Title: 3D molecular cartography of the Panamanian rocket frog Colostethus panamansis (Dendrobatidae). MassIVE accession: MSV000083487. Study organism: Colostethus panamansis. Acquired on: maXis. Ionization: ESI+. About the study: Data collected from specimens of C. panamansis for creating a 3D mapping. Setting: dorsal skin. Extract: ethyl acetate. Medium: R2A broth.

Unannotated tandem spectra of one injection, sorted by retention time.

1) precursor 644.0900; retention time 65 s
<mzs>158.9864 216.9483 220.9611 224.9395 226.9767 236.9422 242.9543 288.9568 304.9323 331.0236 362.9675 376.9105 454.9237 644.0906</mzs>
<intensities>40 21 50 18 112 34 65 33 164 25 31 45 18 999</intensities>

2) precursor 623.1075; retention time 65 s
<mzs>290.9651 331.9945 352.0005 394.0173 414.0278 416.0215 456.0407 476.0510 478.0460 479.0368 540.0726 541.0756 558.0827 623.1089</mzs>
<intensities>64 64 84 202 117 117 166 148 442 67 816 158 297 999</intensities>

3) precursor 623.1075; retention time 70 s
<mzs>289.9795 331.9944 352.0024 394.0205 414.0286 416.0210 456.0442 476.0526 478.0485 540.0728 541.0768 558.0857 559.0910 623.1092</mzs>
<intensities>67 119 105 231 126 120 154 229 326 918 90 265 54 999</intensities>

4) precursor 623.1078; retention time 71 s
<mzs>289.9783 331.9937 352.0013 394.0177 414.0270 416.0237 456.0418 458.0360 476.0522 478.0467 540.0715 541.0741 558.0837 623.1080</mzs>
<intensities>66 126 82 225 149 141 191 63 200 360 952 132 320 999</intensities>

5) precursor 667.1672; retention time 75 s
<mzs>274.9709 476.0637 540.0709 622.1038 623.1103 624.1127</mzs>
<intensities>21 21 102 999 134 25</intensities>

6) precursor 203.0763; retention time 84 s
<mzs>113.9753 149.9242 159.0168 165.9296 167.9353 168.9386 168.9720 172.9711 174.9993 178.9409 180.9447 184.9988 185.9470 186.8724</mzs>
<intensities>306 719 227 230 959 315 253 240 355 240 220 325 999 240</intensities>

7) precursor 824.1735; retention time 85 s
<mzs>203.0785 203.1173 204.0786 395.8853 491.0740 527.8956 532.3126 567.7668 602.1228 622.1105 644.0903 645.0819</mzs>
<intensities>406 38 40 37 39 47 34 32 41 93 999 140</intensities>

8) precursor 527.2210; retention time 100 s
<mzs>163.1684 197.9826 285.0115 320.0835 327.1606 336.9471 342.1580 347.1385 365.1512 366.1503 399.8648 467.4603 509.2041 527.2243</mzs>
<intensities>62 64 75 72 65 68 64 113 256 103 61 67 82 999</intensities>

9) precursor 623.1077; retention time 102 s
<mzs>289.9776 331.9935 352.0039 394.0187 414.0273 416.0225 456.0424 458.0399 476.0523 478.0472 540.0716 541.0735 558.0847 623.1086</mzs>
<intensities>67 117 93 206 130 117 161 53 215 355 897 90 296 999</intensities>

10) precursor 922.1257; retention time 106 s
<mzs>297.7788 340.8888 607.7366 622.0975 645.7313 651.6729 706.0724 728.7908 790.0760 794.6405 884.4465 920.2729 922.1255</mzs>
<intensities>38 38 38 60 43 39 38 72 111 48 40 48 999</intensities>

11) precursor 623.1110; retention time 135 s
<mzs>289.9790 331.9947 352.0044 394.0207 414.0275 416.0248 456.0447 458.0401 476.0528 478.0490 540.0729 541.0752 558.0873 623.1092</mzs>
<intensities>81 107 90 257 129 127 200 59 203 392 961 102 353 999</intensities>

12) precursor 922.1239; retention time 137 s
<mzs>240.9153 259.0847 622.1005 644.0834 731.7615 789.9388 790.0649 922.1248</mzs>
<intensities>51 55 63 156 63 55 97 999</intensities>

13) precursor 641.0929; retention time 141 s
<mzs>149.0766 276.0387 399.9443 407.9025 430.8938 453.8336 549.4621 583.0819 602.0886 607.1356 610.9171</mzs>
<intensities>516 436 324 338 324 427 319 502 999 314 455</intensities>

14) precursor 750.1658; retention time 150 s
<mzs>129.0666 130.0711 242.1184 253.1768 584.9106 595.9695 612.0569 622.1112 644.1000 667.6985 669.0201 708.0993 712.0402</mzs>
<intensities>999 92 38 52 38 38 39 118 246 46 45 40 42</intensities>

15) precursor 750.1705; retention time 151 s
<mzs>129.0675 129.1050 130.0733 402.9557 414.0411 443.8101 478.0527 536.8319 536.9421 622.1010 622.1447 623.9083 644.0853 645.0980</mzs>
<intensities>999 32 121 29 28 26 25 27 27 77 41 30 101 47</intensities>

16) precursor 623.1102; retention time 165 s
<mzs>289.9789 331.9949 352.0037 394.0182 414.0270 416.0228 456.0406 458.0383 476.0501 478.0477 540.0714 541.0771 558.0837 623.1086</mzs>
<intensities>66 123 69 220 143 120 191 63 223 336 999 120 331 976</intensities>

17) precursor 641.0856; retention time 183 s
<mzs>143.9972 329.9791 560.8201 584.9871 602.0950 603.1221 638.0986</mzs>
<intensities>419 274 317 298 999 509 286</intensities>

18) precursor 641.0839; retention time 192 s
<mzs>374.0002 496.7444 504.9059 517.0307 540.0892 571.7780 602.1082</mzs>
<intensities>356 420 372 404 404 361 999</intensities>

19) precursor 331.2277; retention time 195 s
<mzs>105.0464 106.0520 148.9106 149.0767 149.1048 150.0811 167.0916 257.0152 287.9066 296.9970 301.0049 313.8864 323.9113 329.2392</mzs>
<intensities>370 66 46 999 60 105 43 48 54 57 51 67 48 51</intensities>

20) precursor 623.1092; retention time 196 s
<mzs>289.9761 331.9940 352.0035 394.0194 414.0283 416.0235 456.0451 458.0414 476.0517 478.0481 540.0715 541.0750 558.0885 623.1090</mzs>
<intensities>68 113 82 222 140 155 189 65 219 355 890 107 319 999</intensities>

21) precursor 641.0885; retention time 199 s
<mzs>249.0737 355.2515 400.8957 436.8230 529.8389 568.7855 602.0771 602.1119</mzs>
<intensities>373 439 379 348 348 373 797 999</intensities>

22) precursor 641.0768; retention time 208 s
<mzs>371.9648 379.2087 460.0466 465.7342 602.0456 602.1088 603.0912 607.8917 620.0731</mzs>
<intensities>805 938 724 999 805 958 724 866 754</intensities>

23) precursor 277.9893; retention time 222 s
<mzs>128.9753 208.9269 218.9460 222.9963 224.9726 226.9392 233.0526 236.9406 244.9517 261.9427 262.9657 263.0164 264.9531 267.9930</mzs>
<intensities>66 130 79 69 139 183 83 66 231 104 999 72 75 79</intensities>

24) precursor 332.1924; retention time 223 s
<mzs>105.0450 149.0487 149.0783 150.0810 240.9461 252.9007 264.9544</mzs>
<intensities>467 130 999 271 53 61 47</intensities>

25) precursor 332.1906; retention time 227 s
<mzs>104.9331 105.0457 106.0494 149.0772 150.0827 237.0200 244.8893 303.0293 304.9218 312.9664</mzs>
<intensities>64 340 62 999 190 62 61 62 70 56</intensities>

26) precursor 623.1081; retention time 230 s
<mzs>289.9771 331.9954 352.0042 394.0193 414.0266 416.0237 456.0442 476.0529 478.0476 540.0722 541.0746 558.0856 559.0880 623.1081</mzs>
<intensities>59 134 99 240 145 118 211 200 372 880 115 315 55 999</intensities>

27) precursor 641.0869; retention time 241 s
<mzs>276.9141 332.9377 416.7937 430.9991 464.9260 527.7659 551.8301 602.1013</mzs>
<intensities>358 345 471 331 419 327 314 999</intensities>

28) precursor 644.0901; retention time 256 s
<mzs>253.0460 393.9691 448.1159 507.8976 600.0389 602.1003 644.0851</mzs>
<intensities>49 29 42 35 30 131 999</intensities>

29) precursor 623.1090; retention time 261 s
<mzs>289.9771 331.9932 352.0020 394.0182 414.0285 416.0229 456.0432 458.0367 476.0502 478.0475 540.0718 541.0776 558.0859 623.1085</mzs>
<intensities>78 133 106 202 153 157 216 66 207 423 973 126 301 999</intensities>

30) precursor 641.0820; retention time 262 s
<mzs>292.9306 309.9867 478.0469 493.7866 504.9101 505.8882 513.1049 529.8284 532.8355 582.8409 602.0983 603.0645 632.0740</mzs>
<intensities>481 408 426 670 414 439 432 469 432 426 999 536 524</intensities>

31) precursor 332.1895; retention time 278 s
<mzs>105.0474 149.0787 149.9490 150.0799 188.9994 194.0955 217.1563 278.9345 290.9348 297.2046 303.8921 313.2492 315.9367 316.9889</mzs>
<intensities>100 999 47 114 40 42 45 47 60 42 43 48 40 59</intensities>

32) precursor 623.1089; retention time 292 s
<mzs>289.9783 290.9630 331.9929 352.0019 394.0186 414.0271 416.0241 456.0433 476.0526 478.0493 540.0709 541.0734 558.0851 623.1094</mzs>
<intensities>90 60 105 103 221 147 153 215 249 346 911 120 329 999</intensities>

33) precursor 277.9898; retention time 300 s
<mzs>137.9835 203.9700 208.9264 210.9280 219.0846 226.9200 226.9406 229.1235 234.1762 241.0792 244.9550 260.9704 261.0212 262.9661</mzs>
<intensities>57 57 224 72 75 61 131 50 62 48 301 48 56 999</intensities>

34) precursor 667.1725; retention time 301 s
<mzs>392.0098 456.0435 476.0524 493.8286 540.0769 541.0758 558.0936 582.9623 609.0642 622.1055 622.1943 623.1093 624.1105 645.7430</mzs>
<intensities>24 52 23 23 104 26 26 29 28 999 36 142 21 22</intensities>

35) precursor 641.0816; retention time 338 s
<mzs>242.2137 317.0422 347.0554 374.0072 404.9313 438.0225 454.9416 478.8583 566.8746 578.8537 583.0636 602.0909 603.0992 620.8969</mzs>
<intensities>539 523 411 449 460 358 470 481 374 379 358 999 871 390</intensities>

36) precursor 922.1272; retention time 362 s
<mzs>163.0623 256.1028 295.2069 301.1780 602.1161 622.1109 644.0934 694.7076 694.8358 821.8790 922.1342</mzs>
<intensities>61 55 65 51 48 70 161 59 48 48 999</intensities>

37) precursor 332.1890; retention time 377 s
<mzs>104.9091 105.0459 149.0804 211.1651 213.9431 250.9030 282.9599 289.9641 300.9718 303.8961</mzs>
<intensities>71 124 999 59 80 77 101 77 75 69</intensities>

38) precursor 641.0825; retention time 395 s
<mzs>361.0933 362.9841 365.9509 392.1100 449.8916 462.9427 514.0710 516.9182 602.0909</mzs>
<intensities>341 336 336 387 331 309 373 313 999</intensities>

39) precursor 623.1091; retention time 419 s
<mzs>289.9795 291.9746 331.9937 352.0039 394.0187 414.0281 416.0221 456.0417 476.0500 478.0480 540.0728 541.0730 558.0859 623.1085</mzs>
<intensities>71 62 127 68 278 148 126 196 241 390 999 111 275 977</intensities>

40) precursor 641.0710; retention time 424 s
<mzs>206.0436 245.9513 419.8067 456.0522 474.8922 492.8574 541.8243 566.7772 578.8213 582.0976 602.1036 607.7968 613.4891</mzs>
<intensities>336 393 445 355 450 383 417 355 383 426 999 388 530</intensities>

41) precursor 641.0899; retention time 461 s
<mzs>271.7957 331.2249 451.1681 564.7947 602.0994 603.0958</mzs>
<intensities>404 430 378 291 999 330</intensities>

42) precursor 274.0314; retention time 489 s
<mzs>204.9685 206.9490 222.9804 223.9806 224.9595 240.9933 241.9973 242.9728 257.0114 259.0059 260.0058 260.9851 261.9909 262.9830</mzs>
<intensities>176 133 272 45 126 660 138 240 56 999 154 783 67 68</intensities>

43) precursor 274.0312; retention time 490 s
<mzs>204.9678 205.9718 206.9484 222.9806 224.9639 240.9935 241.9987 242.9718 257.0126 259.0057 260.0108 260.9868 261.9849 262.9811</mzs>
<intensities>196 66 69 255 131 590 69 208 48 999 104 454 78 54</intensities>

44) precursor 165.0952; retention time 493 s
<mzs>99.9435 103.0672 110.9919 120.0997 132.9989 133.0290 150.9911 151.0431 151.0829 157.0181</mzs>
<intensities>81 72 84 75 61 661 120 999 53 57</intensities>

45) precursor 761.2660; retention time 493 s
<mzs>107.0623 209.0669 390.1089 411.1046 411.1736 412.1081 506.2314 575.1871 575.4321 597.1866 598.1866 599.1876 650.1326 761.2599</mzs>
<intensities>63 149 60 999 62 197 69 227 79 825 216 64 61 89</intensities>

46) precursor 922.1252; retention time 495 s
<mzs>153.1101 161.1490 255.1960 259.1269 305.7266 448.8181 451.2056 577.6473 616.3134 622.1373 675.6133 702.0324 773.5541 922.1202</mzs>
<intensities>53 46 46 104 45 68 52 133 47 46 53 54 45 999</intensities>

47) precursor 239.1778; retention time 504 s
<mzs>95.0964 108.0974 115.0190 120.1079 122.1104 132.0946 133.0974 134.1113 136.0926 137.0943 148.0923 150.1061 164.1288 175.1135</mzs>
<intensities>354 411 285 340 561 421 285 694 999 423 337 893 263 253</intensities>

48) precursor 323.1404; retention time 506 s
<mzs>145.0361 155.0397 163.0468 181.0630 189.0662 207.0775 225.0924 233.1004 234.0998 251.1123 277.1282 295.1398 303.1785 321.1951</mzs>
<intensities>149 106 550 397 459 746 321 378 114 777 999 220 440 272</intensities>

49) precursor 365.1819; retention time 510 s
<mzs>101.0067 163.0491 181.0615 189.0639 207.0782 225.0939 233.0973 239.0188 251.1098 277.1271 295.1423 321.1585 347.2110 348.2163</mzs>
<intensities>126 106 292 381 542 157 511 97 830 859 257 999 261 158</intensities>

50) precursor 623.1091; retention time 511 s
<mzs>289.9796 331.9944 352.0013 394.0179 414.0281 416.0255 456.0429 458.0391 476.0524 478.0472 540.0720 541.0753 558.0855 623.1077</mzs>
<intensities>51 116 60 209 134 127 194 66 193 329 892 92 311 999</intensities>

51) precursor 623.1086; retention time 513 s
<mzs>289.9788 331.9951 352.0004 353.9977 394.0176 414.0264 416.0246 456.0420 476.0514 478.0485 540.0723 541.0740 558.0853 623.1085</mzs>
<intensities>51 106 76 50 187 109 108 180 209 348 836 109 232 999</intensities>

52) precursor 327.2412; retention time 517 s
<mzs>118.0961 132.8616 133.1022 134.1031 136.0926 157.0112 169.1069 173.0030 177.1423 195.1457 213.0420 239.0160 283.2115 289.0267</mzs>
<intensities>67 55 999 61 73 63 55 58 188 66 58 60 106 59</intensities>

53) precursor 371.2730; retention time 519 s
<mzs>131.0791 133.1012 134.1066 135.1060 168.9287 177.1322 178.1412 195.0834 221.1676 239.1839 283.2082 294.9709 327.2371 369.3329</mzs>
<intensities>48 999 61 57 51 293 51 56 46 92 87 52 104 49</intensities>

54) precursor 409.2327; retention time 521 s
<mzs>112.0924 152.1287 158.0977 163.0403 230.1345 233.0555 274.2107 298.0055 321.1794 364.2711 365.1946 394.7465 407.2392 409.2364</mzs>
<intensities>57 55 55 53 61 55 51 64 51 52 66 70 999 758</intensities>

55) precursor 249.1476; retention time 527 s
<mzs>126.0574 139.0673 161.0830 163.0460 174.0942 181.0607 183.0992 189.0641 196.1134 205.1181 207.0783 227.1317 233.0981 249.1467</mzs>
<intensities>120 92 223 148 118 123 307 182 85 293 532 571 295 999</intensities>

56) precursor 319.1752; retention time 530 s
<mzs>261.1621 262.1656 319.1747</mzs>
<intensities>329 44 999</intensities>

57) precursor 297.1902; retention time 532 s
<mzs>103.0512 103.0877 113.0764 133.0996 168.9429 169.9554 193.0876 199.1077 218.9598 239.0217 255.9902 257.0305 263.0724 280.1487</mzs>
<intensities>999 141 118 405 113 117 134 119 128 114 117 439 108 159</intensities>

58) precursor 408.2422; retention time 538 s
<mzs>349.2252 350.2289 351.2314 406.2679 408.2423</mzs>
<intensities>999 144 25 23 579</intensities>

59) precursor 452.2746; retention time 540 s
<mzs>393.2572 394.2599 395.2645 452.2741</mzs>
<intensities>999 197 41 862</intensities>

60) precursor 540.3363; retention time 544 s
<mzs>481.3199 482.3258 483.3271 538.3632 540.3368</mzs>
<intensities>590 140 23 36 999</intensities>

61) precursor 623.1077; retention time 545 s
<mzs>287.9828 289.9778 331.9949 352.0047 394.0185 414.0281 416.0230 456.0455 476.0538 478.0484 540.0728 541.0750 558.0848 623.1083</mzs>
<intensities>51 62 121 61 234 126 126 184 188 273 912 92 285 999</intensities>

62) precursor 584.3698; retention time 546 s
<mzs>525.3530 526.3536 527.3539 582.3945 584.3682</mzs>
<intensities>358 108 19 41 999</intensities>

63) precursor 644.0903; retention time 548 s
<mzs>95.0984 119.0998 143.1030 165.1097 167.1040 177.1121 177.1318 195.1222 201.1493 602.0991 641.4465 642.4151 642.4548 644.0907</mzs>
<intensities>117 148 165 139 124 144 132 140 132 132 726 277 420 999</intensities>

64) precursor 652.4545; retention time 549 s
<mzs>103.0502 117.0876 131.0876 133.1020 147.0814 175.1171 177.1363 207.1454 219.1441 249.1824 337.1508 339.2431 649.3817 650.3790</mzs>
<intensities>887 134 548 999 164 330 421 158 301 131 132 147 293 142</intensities>

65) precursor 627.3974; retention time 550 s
<mzs>129.0858 157.1223 179.1304 201.1532 250.2227 291.1969 308.2278 443.8402 542.0741 569.3835 570.3896 624.1111 625.1179 627.3965</mzs>
<intensities>27 22 23 29 24 25 23 23 29 43 27 227 56 999</intensities>

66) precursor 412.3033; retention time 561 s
<mzs>99.0542 100.0598 130.9937 142.0923 155.0839 183.1223 201.1377 202.1404 218.1429 219.1423 245.0954 251.1138 289.1967 377.0524</mzs>
<intensities>64 100 74 81 107 193 999 71 256 65 88 75 161 75</intensities>

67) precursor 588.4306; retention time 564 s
<mzs>123.0535 127.0939 133.1009 155.0891 159.0883 183.1247 201.1350 202.1392 245.1679 246.1661 289.1965 290.2016 333.2322 558.0889</mzs>
<intensities>58 50 107 122 58 72 999 147 172 76 133 48 64 81</intensities>

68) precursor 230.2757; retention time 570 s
<mzs>94.9551 145.0354 171.0753 203.1271 210.9477 212.2622 213.2642 219.0268 220.0129 228.1578 230.2744</mzs>
<intensities>37 22 31 22 36 232 59 24 21 30 999</intensities>

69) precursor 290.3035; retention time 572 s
<mzs>118.1000 122.0958 228.2597 242.2768 243.2809 272.2868 290.3031</mzs>
<intensities>61 55 27 999 205 25 457</intensities>

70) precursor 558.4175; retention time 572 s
<mzs>125.1126 127.0893 133.0993 155.0944 189.1326 215.1530 216.1586 259.1860 260.1850 303.2148 304.2211 347.2407 391.2812 523.3739</mzs>
<intensities>38 26 28 26 43 999 86 165 25 125 38 52 26 67</intensities>

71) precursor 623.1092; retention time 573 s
<mzs>289.9790 331.9927 352.0022 374.0092 394.0200 414.0282 416.0237 456.0409 476.0507 478.0479 540.0710 541.0753 558.0841 623.1072</mzs>
<intensities>71 114 74 59 247 169 154 184 207 322 889 95 284 999</intensities>

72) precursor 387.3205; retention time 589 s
<mzs>158.1990 165.1591 169.1151 178.1418 196.1506 205.1574 210.1423 233.0948 259.1513 260.1473 278.8943 297.1536 321.1255 333.2503</mzs>
<intensities>43 41 47 71 41 999 43 52 88 59 40 49 35 37</intensities>

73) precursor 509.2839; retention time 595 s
<mzs>95.1021 121.1016 135.1002 173.1651 209.1477 259.1933 266.2233 301.1886 393.2804 394.2842 407.2704 451.3005 452.3115 507.3626</mzs>
<intensities>42 43 49 93 37 58 144 39 135 36 45 999 170 68</intensities>

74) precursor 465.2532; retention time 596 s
<mzs>133.1245 135.1082 184.0353 196.9581 303.2232 317.2382 337.1812 349.2496 385.1716 389.2966 407.2664 408.2688 409.2729 419.2665</mzs>
<intensities>24 29 27 23 25 30 23 226 25 24 999 248 44 29</intensities>

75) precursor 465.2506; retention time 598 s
<mzs>183.1703 187.1723 215.1663 216.1849 231.1351 285.1862 349.2517 350.1338 350.2607 405.2393 407.2643 408.2728 412.3779 419.2651</mzs>
<intensities>50 31 143 28 47 29 178 36 32 26 999 115 26 26</intensities>

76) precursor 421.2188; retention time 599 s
<mzs>215.1685 223.1731 305.2144 306.2193 319.2053 363.1676 363.2309 364.2379 365.2417 367.1913 375.2310</mzs>
<intensities>195 26 175 20 22 48 999 178 32 21 25</intensities>

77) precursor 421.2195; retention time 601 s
<mzs>135.1047 215.1690 305.2169 306.2203 363.2335 364.2342</mzs>
<intensities>21 26 178 29 999 124</intensities>

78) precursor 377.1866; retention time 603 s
<mzs>105.0543 135.0421 149.0917 193.1226 215.1684 261.1766 294.2421 319.1955 320.1964 321.2001 331.1990 375.2528</mzs>
<intensities>47 21 26 21 21 48 25 999 189 41 21 26</intensities>

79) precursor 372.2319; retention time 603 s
<mzs>103.0588 103.0980 104.0648 105.0653 115.1018 131.0971 133.1080 147.0931 191.1314 194.1630 207.1565 269.1888 279.2009 352.2374</mzs>
<intensities>999 96 98 72 112 98 92 141 157 73 107 72 104 85</intensities>

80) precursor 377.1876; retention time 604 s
<mzs>261.1798 317.1912 319.1960 320.2018</mzs>
<intensities>87 20 999 178</intensities>

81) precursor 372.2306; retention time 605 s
<mzs>103.0588 105.0611 121.1096 131.0938 147.0925 147.1279 165.0535 175.1427 181.0260 191.1242 215.1466 235.1634 236.1892 279.1930</mzs>
<intensities>999 75 80 108 249 75 83 134 115 148 77 86 117 114</intensities>

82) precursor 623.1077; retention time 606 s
<mzs>288.0045 289.9993 332.0134 352.0257 394.0446 414.0575 416.0496 456.0736 458.0688 476.0842 478.0788 540.1063 541.1078 558.1229</mzs>
<intensities>74 72 163 82 325 143 140 209 70 171 421 999 171 276</intensities>

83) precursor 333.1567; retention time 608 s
<mzs>109.0505 112.0705 138.0907 149.0877 150.0891 163.1794 215.0647 225.0884 231.1308 275.1615 276.1623 299.1198 300.1116 331.4039</mzs>
<intensities>38 36 38 275 54 36 46 81 53 999 75 35 47 40</intensities>

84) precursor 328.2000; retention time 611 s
<mzs>97.0791 99.0633 103.0590 103.0972 133.1104 134.1146 135.1148 139.1024 163.1228 174.0899 207.2084 236.2048 265.1770 325.1270</mzs>
<intensities>87 147 999 227 111 83 116 74 93 87 77 82 87 79</intensities>

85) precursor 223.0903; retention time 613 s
<mzs>96.9541 107.9755 137.0854 153.0003 169.0657 170.0719 189.0471 191.0332 192.0332 199.0227 207.0728 208.8960 209.0502 210.0537</mzs>
<intensities>91 109 89 103 264 230 132 513 240 104 557 91 999 238</intensities>

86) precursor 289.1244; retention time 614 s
<mzs>112.0660 122.1248 124.1527 153.1532 187.0847 193.0404 216.0297 231.1266 232.1251 233.1518 249.2292 287.1982</mzs>
<intensities>50 48 54 38 47 36 45 999 111 45 59 44</intensities>

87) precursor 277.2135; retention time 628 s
<mzs>163.1071 171.1678 179.1389 180.1433 217.1965 219.1771 235.2112 236.2148</mzs>
<intensities>21 125 372 62 31 87 999 172</intensities>

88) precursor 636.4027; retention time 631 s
<mzs>107.1077 143.1098 157.1283 193.0844 199.1833 200.1879 217.1945 237.1539 259.2124 260.2161 333.2269 579.3846 633.4972 634.5063</mzs>
<intensities>79 153 107 83 999 269 82 79 267 88 159 181 110 100</intensities>

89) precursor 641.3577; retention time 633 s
<mzs>143.1086 157.1313 197.1151 199.1829 217.1992 259.2137 297.2232 401.2717 461.2919 521.3310 522.3395 579.3875 581.3636 639.4125</mzs>
<intensities>195 148 461 714 150 268 153 224 372 530 238 160 999 249</intensities>

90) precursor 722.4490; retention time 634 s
<mzs>157.1277 169.1321 171.1470 183.1504 225.2034 226.2057 243.2135 285.2363 286.2404 345.2691 346.2638 437.2746 438.2700 667.3976</mzs>
<intensities>124 134 129 153 931 289 116 999 170 169 115 720 211 106</intensities>

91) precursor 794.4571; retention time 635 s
<mzs>155.0993 209.1674 251.2221 292.2588 311.2593 352.2866 371.2851 437.2710 438.2751 614.3968 674.4373 675.4329 734.4595 735.4683</mzs>
<intensities>999 179 560 370 694 147 290 875 240 160 219 165 642 328</intensities>
